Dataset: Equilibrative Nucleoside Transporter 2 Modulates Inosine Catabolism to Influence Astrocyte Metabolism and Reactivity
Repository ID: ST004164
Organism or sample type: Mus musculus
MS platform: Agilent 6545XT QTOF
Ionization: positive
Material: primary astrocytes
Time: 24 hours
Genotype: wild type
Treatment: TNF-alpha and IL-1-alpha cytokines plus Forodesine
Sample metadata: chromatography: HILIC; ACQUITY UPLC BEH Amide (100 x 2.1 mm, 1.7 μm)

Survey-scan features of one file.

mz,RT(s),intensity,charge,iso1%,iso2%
412.763,196,2.0e3,-,-,-
176.876,196,1.3e5,1,1,15
94.930,196,1.9e4,-,-,-
96.928,196,2.4e3,-,-,-
526.772,196,2.1e3,-,-,-
330.818,196,1.7e3,-,-,-
510.741,196,1.7e3,-,-,-
428.794,196,1.6e3,-,-,-
608.717,196,1.5e3,-,-,-
372.829,197,5.6e3,-,-,-
470.805,197,4.1e3,-,-,-
290.883,197,3.0e3,-,-,-
806.665,197,1.6e3,-,-,-
666.759,197,7.7e3,1,9,53
568.782,197,6.9e3,1,7,44
192.907,197,1.9e3,-,-,-
486.837,197,1.7e3,-,-,-
472.804,197,1.6e3,-,-,-
374.827,197,1.6e3,-,-,-
764.736,198,6.3e3,1,16,64
136.940,198,1.4e5,1,1,9
862.712,198,2.9e3,1,30,85
960.689,199,3.5e3,1,35,100
1058.665,199,1.7e3,1,37,109
234.917,199,9.8e4,1,2,13
1158.640,199,1.7e3,1,30,38
1156.642,199,1.5e3,1,38,-
332.895,200,1.2e5,1,3,-
628.823,200,2.3e4,-,-,-
430.871,200,1.0e4,1,6,28
724.801,200,1.0e4,1,10,43
532.844,200,1.8e3,-,-,-
822.778,201,7.3e3,1,12,58
336.890,201,1.5e3,-,-,-
626.825,201,5.7e4,1,7,-
528.848,201,5.1e4,1,6,31
334.892,201,2.3e4,-,-,-
630.821,201,3.3e3,1,12,12
629.825,202,1.7e3,-,-,-
920.754,202,5.3e3,1,15,65
1020.728,204,2.0e3,-,-,-
1018.730,206,2.4e3,-,-,-
806.803,221,1.8e3,-,-,-
708.826,221,1.9e3,1,17,-
512.873,223,6.4e3,1,9,29
610.850,223,6.1e3,1,10,33
414.896,223,4.6e3,1,7,23
790.829,223,1.5e3,-,-,-
316.920,224,2.0e4,1,5,16
218.943,224,1.1e4,1,3,12
496.899,224,5.9e3,-,-,-
594.876,224,5.1e3,-,-,-
398.922,224,2.5e3,-,-,-
676.878,224,2.2e3,-,-,-
774.855,224,1.8e3,-,-,-
692.852,224,1.7e3,-,-,-
300.946,224,1.6e4,-,-,-
480.926,224,5.5e3,-,-,-
562.929,224,5.1e3,-,-,-
578.902,224,4.1e3,-,-,-
644.931,224,2.6e3,-,-,-
382.948,224,2.1e3,-,-,-
302.944,224,1.7e3,-,-,-
546.954,225,6.0e3,-,-,-
464.952,225,5.6e3,-,-,-
710.960,225,3.4e3,-,-,-
628.957,225,3.2e3,-,-,-
792.962,225,2.6e3,-,-,-
726.934,225,2.4e3,-,-,-
956.968,225,1.8e3,-,-,-
874.965,225,1.6e3,-,-,-
1089.025,227,1.5e3,1,25,-
515.007,228,2.0e4,1,7,-
679.013,228,1.5e4,1,11,-
597.010,228,1.2e4,1,10,-
761.015,228,9.4e3,1,16,4
843.018,228,5.1e3,1,17,-
925.021,228,4.3e3,1,23,-
1007.023,228,2.9e3,1,22,-
268.999,228,8.8e4,1,3,1
186.995,228,2.0e4,1,4,-
433.004,228,1.9e4,1,7,-
694.986,228,5.6e3,1,15,8
776.989,228,4.3e3,1,16,-
351.001,228,2.8e3,-,-,-
940.994,228,2.5e3,1,20,-
858.991,228,2.4e3,1,25,-
702.973,228,2.2e3,-,-,-
784.975,228,1.9e3,-,-,-
948.980,228,1.4e3,-,-,-
284.973,229,3.5e4,1,4,4
104.993,229,3.2e4,1,2,-
448.978,229,1.0e4,1,8,5
530.981,229,9.2e3,1,11,5
202.969,229,8.1e3,1,5,6
292.960,229,5.2e3,-,-,-
612.983,229,4.7e3,1,13,9
366.974,229,3.0e3,-,-,-
538.968,229,2.5e3,-,-,-
710.960,229,2.4e3,1,18,-
628.957,229,2.3e3,-,-,-
456.965,229,2.2e3,-,-,-
792.962,229,2.0e3,-,-,-
636.944,229,1.9e3,-,-,-
718.947,229,1.8e3,-,-,-
620.970,229,1.8e3,-,-,-
800.950,229,1.8e3,-,-,-
300.946,229,8.8e3,1,5,11
464.952,229,3.7e3,1,14,13
120.966,229,3.5e3,-,-,-
546.954,229,3.1e3,1,15,-
554.941,229,2.6e3,-,-,-
472.939,229,2.0e3,-,-,-
562.929,229,1.7e3,-,-,-
644.930,229,1.5e3,-,-,-
652.918,229,1.5e3,-,-,-
382.949,229,1.4e3,-,-,-
136.940,230,1.7e4,-,-,-
128.953,230,1.3e4,-,-,-
308.933,230,6.6e3,-,-,-
218.943,230,4.3e3,-,-,-
570.915,230,2.0e3,-,-,-
488.913,230,1.5e3,-,-,-
480.926,230,1.5e3,-,-,-
324.907,230,4.6e3,-,-,-
316.920,230,2.9e3,-,-,-
138.938,230,2.0e3,-,-,-
144.927,231,2.0e4,-,-,-
78.956,231,1.7e3,-,-,-
348.868,231,1.5e3,-,-,-
94.930,232,3.8e3,-,-,-
160.901,232,2.7e4,-,-,-
162.899,232,2.4e3,-,-,-
176.875,233,1.2e4,-,-,-
178.873,234,2.6e3,-,-,-
266.865,234,1.4e3,-,-,-
146.118,239,2.1e4,1,6,-
87.045,240,4.7e3,-,-,-
130.050,240,7.3e3,1,7,-
84.045,241,2.8e4,1,4,-
160.134,245,7.8e3,-,-,-
280.093,247,1.3e5,1,5,1
236.993,247,2.5e4,1,4,4
221.018,247,1.8e4,1,5,-
810.269,247,3.0e3,1,22,-
98.985,247,2.7e3,-,-,-
384.065,247,1.8e3,-,-,-
230.922,247,1.7e3,-,-,-
199.036,247,1.5e3,-,-,-
258.111,247,2.2e6,1,7,1
296.067,247,4.5e5,1,6,4
104.107,247,2.2e5,1,3,-
553.169,247,6.2e4,1,10,4
184.073,247,4.9e4,1,4,-
86.096,247,3.4e4,1,4,-
125.000,247,2.5e4,1,2,-
537.195,247,1.8e4,1,11,2
515.212,247,1.5e4,1,10,2
284.106,247,1.0e4,1,8,-
166.063,247,9.1e3,1,5,-
400.039,247,6.8e3,1,12,10
523.198,247,2.5e3,1,18,-
361.087,247,2.5e3,-,-,-
283.110,247,2.0e3,-,-,-
322.062,247,1.5e3,-,-,-
362.084,248,1.6e4,1,10,3
404.130,248,4.6e3,1,15,-
442.086,248,3.6e3,1,16,11
386.120,248,1.7e3,1,18,-
369.213,253,4.8e3,-,-,-
357.212,254,6.2e3,1,14,-
139.123,255,3.1e3,-,-,-
129.139,263,2.2e4,-,-,-
84.081,265,4.8e4,-,-,-
198.197,265,1.9e3,-,-,-
141.138,265,6.8e3,-,-,-
98.097,266,6.8e3,-,-,-
112.112,266,8.3e3,-,-,-
127.123,266,7.3e3,-,-,-
423.100,269,9.9e4,1,10,5
461.055,269,1.3e4,1,12,12
445.081,269,4.7e3,1,13,7
260.069,269,2.2e3,-,-,-
421.084,270,4.6e4,1,11,-
459.039,270,6.2e3,1,13,-
443.066,270,2.8e3,-,-,-
258.110,271,3.4e3,1,10,-
85.028,271,3.1e3,-,-,-
84.045,272,1.7e5,1,3,-
102.055,272,2.3e4,1,4,-
130.050,272,1.1e4,1,5,-
148.060,272,6.5e3,-,-,-
56.049,272,3.4e3,-,-,-
261.928,272,2.3e3,-,-,-
296.116,272,1.6e3,-,-,-
223.973,272,1.5e3,-,-,-
245.954,272,2.9e3,-,-,-
85.084,275,2.0e3,-,-,-
231.938,278,1.9e3,-,-,-
156.077,280,3.8e3,-,-,-
227.114,281,4.8e3,1,11,-
110.071,281,4.0e3,-,-,-
98.060,282,3.5e3,-,-,-
130.142,282,1.5e3,-,-,-
144.065,282,1.7e3,-,-,-
176.875,284,4.6e3,-,-,-
261.144,286,1.7e3,-,-,-
72.081,291,6.0e3,-,-,-
203.223,297,4.8e3,-,-,-
160.901,299,4.8e3,-,-,-
348.070,301,1.5e4,1,10,-
146.165,301,7.9e3,-,-,-
136.062,301,6.4e3,1,8,-
227.223,304,1.8e4,-,-,-
89.108,304,5.0e3,-,-,-
158.165,305,7.5e3,-,-,-
608.087,306,4.2e3,1,19,-
646.043,306,2.6e3,1,17,-
204.086,306,2.4e3,-,-,-
630.069,306,1.6e3,-,-,-
664.115,307,7.8e3,1,18,-
115.123,309,1.9e3,-,-,-
160.901,311,3.7e3,-,-,-
228.226,311,2.2e3,-,-,-
176.875,312,2.4e3,-,-,-
215.223,312,3.8e4,1,8,-
203.223,313,4.5e3,-,-,-
489.114,314,1.4e4,1,12,-
97.028,314,1.7e3,-,-,-
258.110,315,2.4e3,-,-,-
212.044,316,7.6e4,1,3,1
90.055,316,5.2e3,-,-,-
114.066,316,4.9e3,-,-,-
423.078,316,4.8e3,-,-,-
249.999,316,3.8e3,-,-,-
216.015,316,3.7e3,-,-,-
132.076,316,3.1e3,-,-,-
123.980,316,2.7e3,-,-,-
231.988,316,2.5e3,-,-,-
122.996,316,2.4e3,-,-,-
136.048,316,2.1e3,-,-,-
195.017,316,1.9e3,-,-,-
445.060,316,1.6e3,-,-,-
290.020,316,1.5e3,-,-,-
152.022,316,1.7e3,-,-,-
399.144,317,3.7e4,1,12,3
526.127,317,9.2e3,1,16,9
250.093,317,3.5e3,1,12,-
129.139,318,1.4e4,-,-,-
146.165,318,5.8e3,-,-,-
112.112,319,5.0e3,-,-,-
203.223,319,3.4e3,1,10,-
160.901,319,1.7e3,-,-,-
324.059,320,1.5e3,-,-,-
408.991,320,1.7e3,-,-,-
137.046,321,3.6e4,1,4,-
387.010,321,5.2e3,1,12,6
371.036,321,2.8e3,1,11,-
357.122,321,1.5e3,-,-,-
97.028,321,1.5e3,-,-,-
349.053,321,2.3e3,-,-,-
203.150,322,3.4e3,-,-,-
98.984,326,2.2e3,-,-,-
428.036,328,1.9e4,1,7,-
136.062,328,1.5e3,-,-,-
112.051,331,2.1e3,-,-,-
142.027,333,2.3e3,-,-,-
179.982,333,1.4e3,-,-,-
340.080,337,3.2e3,-,-,-
728.167,342,9.4e3,1,18,12
166.063,343,2.6e4,1,4,-
286.086,343,6.8e3,-,-,-
146.981,343,2.2e3,-,-,-
184.074,344,3.1e6,1,5,-
86.097,344,2.5e5,1,3,-
125.000,344,2.0e5,1,1,1
98.985,344,3.5e4,-,-,-
104.107,344,1.9e4,1,5,-
71.073,344,3.0e3,-,-,-
184.967,344,2.5e3,-,-,-
367.140,344,1.3e5,1,6,1
206.056,344,1.6e4,1,5,-
222.029,344,1.2e4,1,6,7
427.105,344,8.0e3,1,12,-
80.974,344,6.1e3,-,-,-
62.964,344,2.2e3,-,-,-
262.051,345,1.3e5,1,6,2
202.977,345,2.0e3,-,-,-
205.154,346,1.7e3,-,-,-
340.028,347,1.8e3,-,-,-
338.075,352,2.0e3,-,-,-
545.957,352,5.6e3,1,13,7
508.003,353,5.0e4,1,6,1
529.983,353,5.9e3,1,10,-
247.094,354,2.2e3,-,-,-
567.939,354,1.4e3,-,-,-
119.035,355,1.8e3,-,-,-
136.062,355,3.0e4,-,-,-
137.065,357,1.6e3,-,-,-
175.119,363,6.1e4,1,4,1
116.071,363,8.2e3,1,7,-
158.093,363,1.7e3,-,-,-
130.097,364,5.2e3,1,6,-
215.223,365,4.7e3,1,9,-
158.165,365,3.9e3,1,11,-
129.139,365,2.9e3,-,-,-
72.081,365,2.3e3,-,-,-
146.165,365,1.5e3,-,-,-
482.270,366,1.8e3,-,-,-
484.975,368,7.7e3,1,8,-
262.050,368,3.2e3,-,-,-
506.957,368,2.3e3,-,-,-
522.931,368,2.0e3,-,-,-
189.134,371,1.7e3,-,-,-
613.160,372,1.9e5,1,17,6
635.140,373,7.3e3,1,20,9
651.114,373,6.8e3,1,17,16
301.152,376,1.7e3,-,-,-
103.955,376,1.7e3,-,-,-
483.990,380,2.3e3,-,-,-
112.051,381,4.5e3,-,-,-
375.224,384,5.4e3,1,16,-
130.086,384,3.7e3,-,-,-
189.160,385,2.1e4,-,-,-
190.162,387,1.8e3,-,-,-
523.997,387,3.9e3,1,10,-
260.197,394,1.3e4,1,10,-
242.642,395,3.3e3,2,31,-
484.276,396,1.6e3,1,21,-
218.149,398,2.7e3,1,14,-
144.102,405,1.1e5,1,5,-
84.081,405,6.9e4,1,4,-
161.129,405,2.5e4,1,6,-
72.081,405,1.9e4,1,12,-
261.174,409,9.5e3,-,-,-
246.182,410,1.3e5,1,7,1
89.108,411,3.5e3,-,-,-
173.074,412,1.6e3,-,-,-
228.226,412,1.7e3,-,-,-
215.223,413,1.2e4,-,-,-
112.112,413,2.5e3,-,-,-
129.139,414,5.4e3,-,-,-
139.123,414,2.3e3,-,-,-
98.096,415,4.0e3,-,-,-
230.186,417,6.8e3,1,11,-
142.086,417,4.7e3,1,8,-
357.250,419,1.2e4,1,15,-
127.123,419,3.1e3,-,-,-
141.138,421,3.1e3,-,-,-
175.144,426,2.9e3,-,-,-
227.223,427,1.4e4,-,-,-
298.187,428,2.8e3,1,15,-
146.165,428,3.8e3,-,-,-
158.165,429,6.0e3,-,-,-
369.249,432,2.7e3,1,18,-
713.218,457,2.2e3,-,-,-
712.931,457,1.8e3,-,-,-
710.079,457,6.6e4,1,2,-
709.936,457,6.4e4,1,3,-
828.090,457,6.2e4,1,5,-
993.506,457,5.0e4,1,9,1
993.706,457,4.6e4,1,4,-
710.222,457,4.6e4,1,2,-
828.424,457,4.4e4,1,4,-
709.792,457,4.3e4,1,7,-
827.922,457,4.2e4,3,140,-
993.907,457,3.5e4,1,4,-
993.305,457,3.3e4,1,31,3
710.365,457,2.9e4,1,2,-
994.107,457,1.9e4,1,5,-
709.649,457,1.6e4,1,43,-
710.508,457,1.4e4,-,-,-
827.755,457,1.4e4,-,-,-
828.758,457,1.3e4,1,8,-
993.103,457,1.1e4,-,-,-
621.445,457,7.5e3,-,-,-
621.320,457,6.4e3,-,-,-
997.900,457,5.7e3,1,11,-
998.101,457,5.3e3,1,7,-
621.570,457,4.6e3,-,-,-
621.195,457,4.6e3,2,72,-
997.700,457,3.9e3,1,31,-
998.302,457,3.6e3,-,-,-
621.069,457,2.7e3,1,24,-
831.752,457,2.5e3,-,-,-
713.075,457,2.5e3,-,-,-
998.502,457,2.5e3,-,-,-
831.585,457,1.8e3,3,147,-
624.068,457,1.7e3,-,-,-
832.086,457,1.7e3,-,-,-
713.361,457,1.6e3,-,-,-
1241.626,457,1.6e3,2,78,-
997.499,457,1.5e3,-,-,-
624.193,457,1.5e3,-,-,-
621.821,457,1.5e3,-,-,-
246.181,464,1.6e3,-,-,-
206.152,466,2.0e3,2,28,-
779.520,484,1.6e3,-,-,-
779.702,484,1.5e3,-,-,-
952.521,485,1.5e3,-,-,-
